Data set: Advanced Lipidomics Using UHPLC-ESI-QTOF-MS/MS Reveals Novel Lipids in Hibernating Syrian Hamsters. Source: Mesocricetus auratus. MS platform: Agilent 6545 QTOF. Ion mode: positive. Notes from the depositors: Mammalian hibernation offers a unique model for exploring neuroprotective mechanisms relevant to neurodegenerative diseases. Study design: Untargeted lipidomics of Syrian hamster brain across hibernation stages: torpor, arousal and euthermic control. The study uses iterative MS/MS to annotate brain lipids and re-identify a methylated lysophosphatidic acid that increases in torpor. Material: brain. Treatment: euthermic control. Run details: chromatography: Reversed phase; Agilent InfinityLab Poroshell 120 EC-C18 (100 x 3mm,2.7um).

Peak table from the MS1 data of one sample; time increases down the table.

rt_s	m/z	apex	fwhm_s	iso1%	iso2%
807	827.652	1.4e3	12	42	-
807	991.828	1.4e3	12	59	-
807	811.679	1.4e3	14	61	-
807	965.811	1.1e3	11	-	-
807	903.726	1.0e3	13	78	-
808	832.739	1.2e3	12	-	-
809	873.765	3.7e3	13	62	-
809	741.654	1.6e3	7	64	-
809	898.774	1.5e3	23	-	-
809	129.109	1.0e3	107	-	-
809	919.703	9.3e2	23	69	-
809	837.694	7.1e2	11	-	-
809	700.622	7.1e2	7	-	-
810	1687.470	3.1e3	4	155	-
810	1647.445	1.5e3	5	126	110
811	126.111	2.9e3	370	-	-
811	345.232	7.9e2	56	-	-
812	435.379	1.7e3	407	-	-
812	899.779	1.5e3	23	59	-
812	725.655	8.7e2	5	-	-
812	724.516	8.1e2	270	-	-
812	484.384	7.5e2	11	-	-
813	184.170	3.9e3	367	-	-
813	780.791	1.1e3	8	61	-
814	768.707	6.7e3	8	58	16
814	773.662	2.6e3	9	58	-
814	789.635	2.3e3	11	52	-
814	226.989	1.1e3	33	-	-
814	465.029	9.2e2	266	-	-
815	709.683	9.6e2	32	52	-
815	753.707	9.5e2	5	-	-
815	355.368	9.4e2	70	-	-
815	792.790	8.5e2	12	-	-
815	888.850	8.0e2	4	-	-
816	285.030	1.1e3	308	-	-
817	794.723	5.9e3	9	-	-
817	429.374	2.5e3	11	-	-
817	799.678	2.1e3	10	48	-
817	815.652	2.0e3	8	63	-
817	543.343	8.4e2	18	-	-
817	383.028	7.0e2	21	-	-
818	721.717	2.2e3	21	54	-
818	128.126	1.4e3	8	-	-
818	445.380	1.4e3	349	-	-
818	965.797	1.1e3	7	59	-
819	913.796	4.6e3	9	59	-
819	905.875	3.0e3	9	77	25
819	963.814	1.6e3	6	76	-
819	159.037	1.4e3	326	-	-
819	851.710	1.2e3	15	62	-
819	872.769	1.1e3	11	-	-
819	954.816	1.1e3	20	-	-
819	239.022	9.7e2	220	-	-
819	847.822	9.4e2	8	64	-
820	820.739	5.4e3	10	-	-
820	937.798	3.0e3	5	59	-
820	825.694	2.5e3	11	65	25
820	841.668	2.4e3	11	54	25
820	699.638	8.2e2	5	-	-
821	846.754	2.4e3	13	-	-
821	867.683	1.1e3	14	59	-
822	329.018	7.2e2	49	-	-
823	169.967	1.2e3	162	-	-
824	953.813	1.7e3	19	-	-
824	878.823	8.9e2	10	-	-
824	461.286	8.3e2	296	-	-
825	463.317	1.2e3	345	-	-
825	963.869	8.9e2	37	-	-
825	365.105	7.8e2	40	-	-
826	794.807	1.7e3	12	54	-
826	723.699	1.6e3	15	54	-
826	558.436	7.0e2	30	-	-
827	782.723	5.8e3	14	55	19
827	787.678	3.0e3	13	59	-
827	803.652	2.1e3	13	65	25
828	1113.953	9.5e2	5	-	-
828	119.089	7.3e2	31	-	-
828	838.832	7.1e2	10	-	-
829	543.343	4.1e3	5	34	-
829	767.723	3.8e3	5	52	-
829	813.693	2.0e3	12	55	-
829	726.696	1.2e3	5	-	-
829	731.650	1.1e3	5	46	-
829	537.526	1.0e3	6	-	-
829	227.001	7.9e2	5	-	-
830	808.739	4.3e3	13	-	-
830	834.754	3.1e3	14	-	-
830	829.668	1.8e3	13	58	30
830	932.921	1.2e3	10	-	-
831	332.331	4.7e3	438	-	-
831	855.684	1.4e3	13	50	-
831	735.733	1.2e3	16	60	-
831	933.925	1.1e3	6	-	-
831	908.831	9.1e2	10	80	-
831	882.568	8.1e2	325	-	-
831	1019.965	7.1e2	10	-	-
832	839.710	1.7e3	13	58	-
832	926.800	1.1e3	15	-	-
832	860.769	8.5e2	16	-	-
832	116.107	8.1e2	26	-	-
833	967.828	5.4e3	10	62	25
833	927.808	1.1e3	14	55	-
833	133.086	8.6e2	51	-	-
834	901.797	3.7e3	16	61	-
834	948.779	1.8e3	4	64	-
834	128.125	1.3e3	7	-	-
834	931.755	1.3e3	7	53	-
834	395.356	1.1e3	296	-	-
834	737.714	9.6e2	25	54	-
834	336.311	8.0e2	94	-	-
835	936.900	7.6e2	12	66	-
836	403.234	8.6e2	327	-	-
836	162.113	6.9e2	90	-	-
837	892.879	8.3e2	9	67	-
838	172.097	7.4e2	7	-	-
840	244.954	1.4e3	294	-	-
840	230.248	1.2e3	351	-	-
840	298.347	9.5e2	257	-	-
840	132.139	8.3e2	255	-	-
840	242.975	7.8e2	119	-	-
841	345.232	7.6e2	250	-	-
842	801.693	4.8e3	9	54	17
842	817.668	4.1e3	10	56	23
842	808.823	7.6e2	10	-	-
843	900.800	2.0e3	8	-	-
843	895.714	1.4e3	11	65	-
843	921.730	1.1e3	9	72	-
844	874.785	3.2e3	9	-	-
844	843.684	2.5e3	10	66	-
844	879.742	1.9e3	9	51	-
844	781.738	7.7e2	4	-	-
845	822.754	5.9e3	10	-	-
845	848.769	4.7e3	11	-	-
845	827.709	2.5e3	11	57	28
845	853.725	2.0e3	12	69	-
845	905.756	1.2e3	7	71	-
845	820.822	9.1e2	8	57	-
845	343.131	7.5e2	12	-	-
845	623.012	7.0e2	14	-	-
846	869.699	2.3e3	10	47	-
846	981.845	8.5e2	31	-	-
847	465.388	9.6e2	81	-	-
848	933.907	2.1e3	9	59	-
848	965.833	1.5e3	6	73	-
849	344.228	3.1e3	394	-	-
849	185.169	8.7e2	116	-	-
849	354.996	8.5e2	246	-	-
850	906.892	8.9e2	7	-	-
851	749.749	1.2e3	30	-	-
852	401.348	1.3e3	282	-	-
852	443.345	9.4e2	314	-	-
852	177.014	8.3e2	51	-	-
852	950.914	8.1e2	15	70	-
852	525.015	7.0e2	33	-	-
853	906.859	1.4e3	10	69	46
855	822.838	1.2e3	8	55	-
855	857.699	1.2e3	15	-	-
855	465.331	7.5e2	123	-	-
855	493.420	7.0e2	306	-	-
856	836.769	3.1e3	16	-	-
856	227.001	1.0e3	12	-	-
857	831.683	3.2e3	15	52	24
857	751.728	1.2e3	23	52	-
857	337.179	7.5e2	148	-	-
858	815.709	3.3e3	14	65	20
858	858.702	8.2e2	13	-	-
858	883.717	7.7e2	13	-	-
859	903.812	5.0e3	15	58	-
859	841.726	1.6e3	15	52	-
859	862.784	1.3e3	16	-	-
859	319.284	8.0e2	261	-	-
859	477.310	7.9e2	268	-	-
859	613.476	6.9e2	134	-	-
860	409.003	7.1e2	229	-	-
861	795.753	1.5e3	7	-	-
861	100.112	1.4e3	226	-	-
861	178.134	1.1e3	284	-	-
861	370.387	8.6e2	317	-	-
861	181.170	7.1e2	26	-	-
862	995.860	2.8e3	10	68	36
862	929.828	1.5e3	16	72	-
862	867.741	9.5e2	14	-	-
862	454.373	7.0e2	25	-	-
863	199.187	8.8e2	125	-	-
864	558.438	8.9e2	41	-	-
864	750.753	7.4e2	29	-	-
865	166.159	1.4e3	30	-	-
865	428.376	1.2e3	335	-	-
865	271.973	9.7e2	310	-	-
865	765.745	8.1e2	20	-	-
866	920.909	1.2e3	9	68	-
867	182.165	1.5e3	370	-	-
867	964.935	9.8e2	8	61	-
867	676.984	7.9e2	248	-	-
867	763.764	7.2e2	14	-	-
868	157.170	2.3e3	369	-	-
868	585.477	1.1e3	183	-	-
869	403.361	2.4e3	385	-	-
869	479.405	1.2e3	349	-	-
869	377.015	9.1e2	311	-	-
